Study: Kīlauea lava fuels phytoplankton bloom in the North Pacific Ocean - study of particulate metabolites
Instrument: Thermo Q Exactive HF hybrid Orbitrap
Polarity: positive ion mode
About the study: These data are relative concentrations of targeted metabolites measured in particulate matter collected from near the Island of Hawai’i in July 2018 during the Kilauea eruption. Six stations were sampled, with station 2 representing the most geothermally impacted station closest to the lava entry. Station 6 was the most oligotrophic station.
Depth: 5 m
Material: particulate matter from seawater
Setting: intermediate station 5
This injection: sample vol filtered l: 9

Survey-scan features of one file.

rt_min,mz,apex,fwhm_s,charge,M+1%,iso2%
6.20,152.995,2.7e5,152,-,-,-
6.21,111.020,5.4e5,2,-,-,-
6.22,141.983,4.7e4,5,-,-,-
6.22,180.544,4.0e4,36,-,-,-
6.22,276.933,3.3e4,80,-,-,-
6.22,236.164,1.4e5,3,1,16,-
6.23,99.014,3.8e4,4,-,-,-
6.23,111.021,5.3e5,1,-,-,-
6.24,103.033,1.4e5,1,-,-,-
6.25,102.092,6.8e4,2,-,-,-
6.25,183.988,5.9e4,16,-,-,-
6.25,467.283,4.3e4,2,-,-,-
6.25,498.270,4.2e4,3,-,-,-
6.25,197.020,3.9e4,5,-,-,-
6.26,125.045,3.3e4,13,-,-,-
6.28,111.021,5.3e5,2,-,-,-
6.28,124.044,5.5e4,1,-,-,-
6.28,117.028,3.9e4,10,-,-,-
6.28,102.043,3.3e4,3,-,-,-
6.28,111.522,6.5e4,9,-,-,-
6.29,95.050,5.3e5,7,-,-,-
6.29,102.092,6.9e4,2,-,-,-
6.29,141.983,4.7e4,5,-,-,-
6.29,158.986,1.2e5,292,-,-,-
6.29,201.146,6.9e4,58,-,-,-
6.30,111.020,5.9e5,2,-,-,-
6.30,188.563,2.6e5,4,-,-,-
6.30,102.092,7.5e4,3,-,-,-
6.31,167.548,8.6e4,30,-,-,-
6.31,222.606,5.4e4,2,-,-,-
6.31,218.157,2.7e5,59,-,-,-
6.31,182.581,4.0e4,2,-,-,-
6.32,201.130,1.1e5,59,-,-,-
6.32,203.128,6.6e4,3,-,-,-
6.32,282.101,3.5e4,2,-,-,-
6.32,361.197,7.6e4,2,-,-,-
6.32,323.128,7.3e4,2,-,-,-
6.32,360.190,6.5e4,3,-,-,-
6.32,162.067,4.9e4,3,-,-,-
6.32,185.117,4.4e4,3,-,-,-
6.33,120.024,1.3e5,11,-,-,-
6.33,359.184,4.1e4,3,-,-,-
6.34,209.077,8.4e4,5,-,-,-
6.34,178.099,5.2e4,3,-,-,-
6.34,102.042,4.7e4,3,-,-,-
6.34,189.065,3.3e4,6,-,-,-
6.34,214.986,3.6e4,14,-,-,-
6.35,274.993,8.3e4,339,-,-,-
6.35,141.983,5.9e4,3,-,-,-
6.35,343.173,4.9e4,3,-,-,-
6.35,338.217,3.5e4,2,-,-,-
6.36,95.050,4.8e5,3,-,-,-
6.36,111.522,6.3e4,5,-,-,-
6.37,99.014,3.8e4,3,-,-,-
6.37,238.141,3.8e4,2,-,-,-
6.37,197.020,3.7e4,3,-,-,-
6.37,198.149,4.0e5,3,1,12,-
6.37,216.159,2.4e5,3,1,13,-
6.37,170.154,7.4e4,3,-,-,-
6.37,261.217,3.9e4,2,-,-,-
6.38,296.141,6.1e4,3,-,-,-
6.38,152.143,4.3e4,2,-,-,-
6.39,202.143,5.1e4,57,-,-,-
6.39,219.160,4.0e4,56,-,-,-
6.39,214.115,3.3e4,20,-,-,-
6.39,188.563,2.3e5,3,-,-,-
6.40,141.983,5.5e4,3,-,-,-
6.41,155.987,3.9e4,111,-,-,-
6.42,120.024,1.4e5,7,-,-,-
6.42,141.983,4.7e4,2,-,-,-
6.42,470.943,9.0e4,3,-,-,-
6.43,95.050,4.7e5,30,-,-,-
6.43,102.042,6.3e4,6,-,-,-
6.45,111.021,5.5e5,2,-,-,-
6.45,222.606,5.9e4,6,-,-,-
6.45,141.983,5.4e4,3,-,-,-
6.46,155.993,2.1e5,461,-,-,-
6.46,102.092,8.9e4,13,-,-,-
6.46,623.008,7.1e4,2,-,-,-
6.47,124.043,1.7e5,4,-,-,-
6.47,625.004,7.4e4,2,-,-,-
6.47,167.548,8.8e4,4,-,-,-
6.48,183.988,5.8e4,10,-,-,-
6.48,304.248,3.9e4,21,-,-,-
6.48,149.096,3.6e4,3,-,-,-
6.49,156.991,2.4e5,5,-,-,-
6.49,197.020,4.3e4,14,-,-,-
6.49,214.986,4.0e4,4,-,-,-
6.49,102.042,5.1e4,9,-,-,-
6.50,111.021,5.2e5,3,-,-,-
6.50,188.563,2.1e5,11,-,-,-
6.50,177.091,3.4e4,5,-,-,-
6.51,440.312,6.8e4,3,-,-,-
6.51,153.127,4.9e4,4,-,-,-
6.52,171.138,4.0e4,4,-,-,-
6.52,124.041,2.4e5,4,-,-,-
6.52,180.574,3.8e4,9,-,-,-
6.53,111.021,5.5e5,2,-,-,-
6.53,130.086,3.5e4,14,-,-,-
6.54,124.041,2.3e5,4,-,-,-
